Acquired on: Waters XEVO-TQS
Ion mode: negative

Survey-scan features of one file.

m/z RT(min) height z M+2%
441.544 6.36 2.2e7 - -
304.781 6.36 2.2e7 - -
305.101 6.36 2.2e7 - -
304.717 6.36 2.2e7 - -
304.653 6.36 2.1e7 - -
440.583 6.36 2.0e7 - -
304.589 6.36 2.0e7 - -
313.617 6.36 2.0e7 - -
304.525 6.36 1.8e7 - -
147.001 6.36 1.5e7 - -
305.229 6.36 1.5e7 - -
304.461 6.36 1.4e7 - -
146.873 6.36 1.3e7 - -
440.519 6.36 1.3e7 - -
147.130 6.36 1.3e7 - -
147.194 6.36 1.3e7 - -
313.745 6.36 1.2e7 - -
146.617 6.36 1.1e7 - -
570.871 6.36 1.1e7 - -
314.066 6.36 1.0e7 - -
570.742 6.36 1.0e7 - -
146.553 6.36 1.0e7 - -
174.922 6.39 9.2e7 - -
174.986 6.39 8.9e7 - -
175.178 6.39 7.6e7 - -
175.306 6.39 4.6e7 - -
305.165 6.39 1.8e7 - -
175.434 6.39 1.3e7 - -
304.397 6.39 1.1e7 - -
135.218 6.42 1.2e7 - -
132.849 6.46 2.5e7 - -
232.745 6.49 3.3e7 - -
232.617 6.49 3.2e7 - -
232.938 6.49 3.1e7 - -
232.874 6.49 2.9e7 - -
232.681 6.49 2.9e7 - -
232.809 6.49 2.9e7 - -
232.553 6.49 2.7e7 - -
233.002 6.49 2.6e7 - -
234.795 6.49 2.6e7 - -
